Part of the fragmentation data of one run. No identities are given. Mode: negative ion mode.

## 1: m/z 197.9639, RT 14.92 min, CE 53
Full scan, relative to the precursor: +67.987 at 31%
```text
{61.9884, 100},
{68.9958, 12},
{70.0125, 9},
{91.9902, 15},
{93.9721, 8},
{107.1142, 8}
```

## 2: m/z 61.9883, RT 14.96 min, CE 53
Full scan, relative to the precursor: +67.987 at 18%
```text
{61.9884, 100}
```

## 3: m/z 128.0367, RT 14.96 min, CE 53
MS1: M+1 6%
```text
{77.3137, 7},
{91.9925, 10},
{105.2171, 9},
{128.0369, 100}
```

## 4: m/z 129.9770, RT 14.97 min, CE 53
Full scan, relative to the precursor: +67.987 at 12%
```text
{61.9883, 100}
```

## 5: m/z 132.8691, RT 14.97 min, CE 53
```text
{60.4174, 9},
{60.4588, 8},
{62.5965, 9},
{68.9958, 58},
{71.1667, 11},
{76.6220, 10},
{79.0676, 10},
{89.6696, 10},
{124.1718, 12},
{132.8694, 100}
```

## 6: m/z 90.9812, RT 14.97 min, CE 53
```text
{50.5676, 82},
{51.0277, 77},
{52.1889, 81},
{59.0363, 85},
{70.1320, 90},
{72.5030, 100},
{78.5420, 89}
```

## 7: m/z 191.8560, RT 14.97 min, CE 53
```text
{57.0801, 16},
{61.9883, 100},
{91.9908, 40},
{139.9828, 19},
{145.8638, 74},
{163.8743, 38},
{169.0454, 18}
```

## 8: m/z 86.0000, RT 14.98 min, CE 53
```text
{53.8553, 28},
{56.8654, 30},
{86.0003, 100}
```

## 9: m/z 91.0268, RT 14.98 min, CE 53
```text
{53.0805, 84},
{54.6291, 94},
{59.5670, 100}
```

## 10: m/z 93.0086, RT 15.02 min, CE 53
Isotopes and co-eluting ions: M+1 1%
```text
{59.6116, 64},
{65.6132, 70},
{83.1466, 85},
{93.0101, 100}
```

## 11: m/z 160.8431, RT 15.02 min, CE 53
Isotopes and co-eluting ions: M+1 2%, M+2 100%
```text
{67.9790, 5},
{76.0036, 5},
{135.8654, 6},
{154.0691, 5},
{160.8435, 100}
```

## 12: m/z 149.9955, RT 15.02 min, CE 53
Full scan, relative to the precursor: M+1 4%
```text
{50.6635, 53},
{51.7680, 56},
{54.1227, 61},
{64.4316, 67},
{67.3008, 89},
{91.4641, 66},
{136.5349, 73},
{149.9961, 100}
```

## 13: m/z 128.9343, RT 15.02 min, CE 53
```text
{70.4218, 25},
{71.3983, 25},
{71.9810, 21},
{73.5832, 24},
{84.9438, 100},
{86.7155, 25},
{93.8369, 25}
```

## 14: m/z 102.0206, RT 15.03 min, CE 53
```text
{52.4205, 57},
{56.2699, 67},
{57.4883, 59},
{64.2402, 64},
{77.2100, 64},
{83.3653, 74},
{91.9904, 100},
{100.1800, 66}
```

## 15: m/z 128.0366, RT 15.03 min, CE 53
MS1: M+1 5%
```text
{52.1200, 27},
{53.6455, 30},
{57.2372, 30},
{58.3852, 29},
{58.8378, 34},
{60.4982, 30},
{62.4734, 31},
{76.0478, 42},
{79.4156, 34},
{84.9438, 100},
{91.9936, 46},
{93.3386, 31},
{102.6531, 32},
{103.7534, 33}
```

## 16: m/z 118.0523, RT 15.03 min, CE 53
```text
{82.3717, 85},
{115.5713, 100}
```

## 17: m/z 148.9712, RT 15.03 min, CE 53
```text
{60.0613, 27},
{61.9884, 100},
{63.9927, 74},
{87.9089, 33},
{91.9895, 43},
{128.0272, 37}
```

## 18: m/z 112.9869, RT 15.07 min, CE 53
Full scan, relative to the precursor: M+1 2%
```text
{68.9959, 100}
```

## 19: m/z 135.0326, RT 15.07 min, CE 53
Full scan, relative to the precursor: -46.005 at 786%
```text
{63.0686, 11},
{63.8947, 12},
{65.0146, 35},
{66.0098, 18},
{68.9415, 13},
{80.0565, 13},
{89.0252, 22},
{91.9922, 29},
{92.0262, 100},
{116.8752, 13},
{135.0329, 53}
```

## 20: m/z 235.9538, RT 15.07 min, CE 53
```text
{61.9884, 100}
```

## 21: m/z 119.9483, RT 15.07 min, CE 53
```text
{61.9883, 100},
{77.9380, 4},
{91.9892, 7},
{91.9940, 5}
```

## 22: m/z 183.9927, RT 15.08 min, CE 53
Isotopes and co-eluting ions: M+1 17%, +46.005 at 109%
```text
{68.9958, 100},
{69.9994, 45},
{79.1062, 7},
{113.9906, 15}
```

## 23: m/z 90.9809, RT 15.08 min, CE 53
```text
{63.1137, 100}
```

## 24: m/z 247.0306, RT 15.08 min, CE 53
```text
{61.9884, 44},
{63.0798, 18},
{64.9525, 90},
{74.9951, 20},
{76.9567, 20},
{77.0111, 100},
{77.9407, 21}
```

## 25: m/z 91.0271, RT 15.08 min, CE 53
```text
{50.9270, 89},
{52.2737, 100},
{63.0486, 91},
{71.3749, 95},
{71.4189, 90},
{71.4778, 78},
{86.2805, 95}
```

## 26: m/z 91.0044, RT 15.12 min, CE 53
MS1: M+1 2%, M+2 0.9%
```text
{50.6187, 56},
{58.0514, 69},
{59.1209, 71},
{65.7259, 66},
{67.1184, 72},
{70.4627, 67},
{72.6068, 79},
{80.1116, 100}
```

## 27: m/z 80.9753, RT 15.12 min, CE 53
```text
{56.4453, 79},
{68.3882, 100},
{71.5222, 82},
{79.2270, 98}
```

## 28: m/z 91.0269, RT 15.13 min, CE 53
```text
{57.4751, 83},
{60.1054, 85},
{62.1963, 83},
{75.2320, 100},
{80.0084, 89}
```

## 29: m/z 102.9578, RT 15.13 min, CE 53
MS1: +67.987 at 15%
```text
{53.7957, 80},
{57.0346, 75},
{68.2296, 84},
{69.7736, 71},
{90.7479, 85},
{91.9897, 100},
{91.9952, 92},
{94.5860, 93},
{98.1998, 79}
```

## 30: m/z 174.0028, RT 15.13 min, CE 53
```text
{61.9883, 100},
{66.0256, 8},
{75.0080, 10},
{91.9891, 15}
```

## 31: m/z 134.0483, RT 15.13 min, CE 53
```text
{77.0736, 26},
{91.9923, 38},
{107.0376, 38},
{110.1057, 27},
{134.0490, 100}
```

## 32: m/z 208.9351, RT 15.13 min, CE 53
```text
{51.3580, 32},
{54.6587, 34},
{61.6498, 34},
{62.1533, 41},
{73.1064, 33},
{76.5344, 35},
{91.9926, 100},
{111.5408, 38},
{116.6608, 35},
{134.7192, 39}
```

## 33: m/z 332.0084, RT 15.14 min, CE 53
```text
{61.9882, 60},
{63.9447, 100},
{64.9524, 53},
{77.0110, 30},
{91.9913, 75},
{121.8318, 37},
{139.0038, 38},
{166.1353, 35}
```

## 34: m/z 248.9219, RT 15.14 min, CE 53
```text
{66.9486, 42},
{91.9890, 44},
{91.9937, 42},
{99.9272, 100}
```

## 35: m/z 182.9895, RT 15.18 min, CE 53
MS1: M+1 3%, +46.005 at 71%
```text
{68.9959, 100},
{112.9871, 23}
```

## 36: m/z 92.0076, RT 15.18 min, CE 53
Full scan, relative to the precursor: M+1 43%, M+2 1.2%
```text
{52.1072, 80},
{53.2235, 76},
{79.0274, 100},
{83.5793, 92}
```

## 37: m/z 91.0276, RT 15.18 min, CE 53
```text
{63.7482, 87},
{76.2046, 100},
{76.4568, 96},
{83.1544, 89}
```

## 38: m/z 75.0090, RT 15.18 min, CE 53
```text
{50.8600, 11},
{56.1681, 11},
{58.1150, 10},
{58.6523, 12},
{60.9817, 11},
{61.4169, 12},
{75.0090, 100}
```

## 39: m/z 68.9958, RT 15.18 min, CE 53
```text
{65.4729, 100}
```

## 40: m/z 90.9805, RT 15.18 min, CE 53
```text
{58.3074, 90},
{64.0875, 81},
{70.9260, 100}
```

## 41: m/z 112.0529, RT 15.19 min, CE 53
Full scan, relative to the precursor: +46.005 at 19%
```text
{66.0260, 18},
{71.9280, 19},
{78.0045, 17},
{84.9088, 20},
{112.0532, 100}
```

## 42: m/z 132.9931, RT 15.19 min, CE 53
```text
{66.0808, 20},
{68.9959, 100},
{71.0021, 19},
{71.0144, 22},
{78.1064, 19}
```

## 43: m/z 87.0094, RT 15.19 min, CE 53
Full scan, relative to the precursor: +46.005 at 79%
```text
{51.3915, 66},
{59.7860, 78},
{76.1488, 73},
{87.0096, 100}
```

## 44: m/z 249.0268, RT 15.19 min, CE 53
```text
{66.9485, 76},
{79.0068, 49},
{91.9901, 66},
{99.9268, 100},
{199.1825, 29}
```

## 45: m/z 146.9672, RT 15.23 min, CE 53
```text
{61.9884, 100}
```

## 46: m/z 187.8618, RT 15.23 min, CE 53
```text
{61.9883, 100},
{88.8628, 4},
{141.8694, 69},
{159.8799, 34},
{187.8618, 11}
```

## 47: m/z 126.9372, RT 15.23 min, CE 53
```text
{50.9283, 13},
{80.9682, 18},
{82.9465, 100},
{91.9886, 27},
{91.9935, 27}
```

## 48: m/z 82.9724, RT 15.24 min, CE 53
```text
{50.2870, 79},
{52.7031, 74},
{52.7536, 78},
{55.1039, 85},
{55.5141, 73},
{61.1732, 79},
{67.7737, 88},
{74.5497, 100}
```

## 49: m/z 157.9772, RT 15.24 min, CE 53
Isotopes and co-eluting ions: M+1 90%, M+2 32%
```text
{50.8885, 6},
{51.1886, 6},
{61.9884, 100},
{65.2219, 7},
{72.5767, 7},
{87.6522, 9},
{95.1736, 7},
{104.6872, 8},
{106.3508, 9},
{136.3188, 7},
{140.4861, 8}
```

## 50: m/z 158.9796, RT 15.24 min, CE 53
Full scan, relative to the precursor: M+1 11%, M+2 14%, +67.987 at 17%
```text
{50.9017, 61},
{56.5244, 58},
{56.9532, 62},
{71.3933, 69},
{102.9901, 100},
{120.1856, 69},
{135.3141, 82},
{138.4745, 75},
{144.5533, 79}
```

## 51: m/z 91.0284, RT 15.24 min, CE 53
```text
{60.0820, 79},
{70.9495, 79},
{73.0160, 100}
```

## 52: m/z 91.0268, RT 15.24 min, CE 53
```text
{54.6069, 100},
{56.5243, 81},
{57.4791, 81},
{62.6164, 84},
{63.8362, 74}
```

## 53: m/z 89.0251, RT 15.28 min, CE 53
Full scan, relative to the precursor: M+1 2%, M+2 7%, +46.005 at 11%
```text
{53.5595, 2},
{62.0144, 2},
{62.4429, 3},
{64.7903, 3},
{69.2542, 2},
{89.0252, 100}
```

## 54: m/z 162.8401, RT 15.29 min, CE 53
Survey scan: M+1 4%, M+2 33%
```text
{55.1291, 11},
{61.9882, 30},
{95.1383, 11},
{116.6913, 12},
{125.3165, 12},
{125.9419, 10},
{141.2583, 11},
{162.8406, 100}
```

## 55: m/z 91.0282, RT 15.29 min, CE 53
```text
{54.2685, 87},
{60.1930, 85},
{72.5541, 100},
{86.5265, 94}
```

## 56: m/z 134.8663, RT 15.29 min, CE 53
```text
{56.0535, 10},
{65.0146, 18},
{89.0253, 25},
{91.9932, 13},
{92.0262, 53},
{134.8671, 100}
```

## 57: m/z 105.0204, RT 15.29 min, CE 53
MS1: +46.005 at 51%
```text
{51.9000, 12},
{59.0138, 100},
{82.0400, 13},
{91.9928, 25},
{101.0927, 15}
```

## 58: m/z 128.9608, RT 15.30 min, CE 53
```text
{52.5597, 23},
{65.9889, 23},
{69.7100, 25},
{84.9437, 100},
{85.2878, 22}
```

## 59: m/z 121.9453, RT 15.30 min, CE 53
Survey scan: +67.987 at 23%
```text
{50.9286, 11},
{54.3889, 12},
{56.6201, 12},
{61.9884, 100},
{91.9912, 15}
```

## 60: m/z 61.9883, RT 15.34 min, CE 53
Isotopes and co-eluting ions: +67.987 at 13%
```text
{61.9883, 100}
```

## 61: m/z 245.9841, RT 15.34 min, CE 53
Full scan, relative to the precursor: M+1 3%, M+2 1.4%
```text
{61.9883, 100}
```

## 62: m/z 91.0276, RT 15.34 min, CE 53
```text
{50.3988, 85},
{50.9853, 82},
{55.0927, 88},
{62.9709, 89},
{74.0064, 92},
{85.1351, 100}
```

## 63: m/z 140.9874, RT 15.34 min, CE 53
```text
{50.1785, 57},
{50.6019, 58},
{53.7287, 66},
{71.2504, 64},
{73.4140, 70},
{77.1151, 79},
{77.8858, 77},
{85.7184, 65},
{86.1440, 89},
{91.5247, 76},
{91.9921, 100},
{96.4681, 75}
```

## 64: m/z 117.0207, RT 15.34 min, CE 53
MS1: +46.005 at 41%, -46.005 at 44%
```text
{73.0297, 100},
{91.9905, 26},
{99.0103, 20},
{99.9268, 41},
{117.0209, 19}
```

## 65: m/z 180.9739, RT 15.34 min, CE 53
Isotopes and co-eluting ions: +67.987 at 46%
```text
{51.1260, 51},
{55.0272, 56},
{62.8122, 52},
{91.9907, 60},
{92.9211, 100},
{149.6334, 66}
```

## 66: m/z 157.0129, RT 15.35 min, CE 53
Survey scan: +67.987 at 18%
```text
{50.0753, 43},
{63.0461, 39},
{89.0253, 100},
{91.9915, 45},
{105.0598, 43},
{125.8829, 49}
```

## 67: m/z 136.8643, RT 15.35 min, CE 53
```text
{67.9753, 19},
{91.9920, 30},
{118.9002, 21},
{136.8642, 100}
```

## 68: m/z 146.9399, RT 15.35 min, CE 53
```text
{61.9884, 100}
```

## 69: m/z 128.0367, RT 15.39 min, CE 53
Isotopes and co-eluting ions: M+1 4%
```text
{64.9186, 7},
{67.9380, 7},
{91.9907, 14},
{128.0369, 100}
```

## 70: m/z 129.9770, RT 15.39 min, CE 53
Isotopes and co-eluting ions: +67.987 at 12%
```text
{61.9883, 100}
```

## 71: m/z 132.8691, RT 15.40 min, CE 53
```text
{56.0712, 8},
{68.9958, 40},
{73.9215, 8},
{91.9916, 15},
{132.8693, 100}
```

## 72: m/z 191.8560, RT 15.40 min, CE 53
```text
{57.0280, 12},
{61.9884, 100},
{145.8639, 59},
{150.0685, 16},
{163.8744, 32}
```

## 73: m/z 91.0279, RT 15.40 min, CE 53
```text
{64.1800, 100},
{66.2302, 81}
```

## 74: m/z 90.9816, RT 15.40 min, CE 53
```text
{60.8362, 83},
{68.1409, 90},
{69.3700, 96},
{73.4294, 92},
{76.2449, 100},
{79.4276, 87},
{88.1700, 83}
```

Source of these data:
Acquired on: Thermo Q Exactive Orbitrap
Sample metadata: run type: blank
Data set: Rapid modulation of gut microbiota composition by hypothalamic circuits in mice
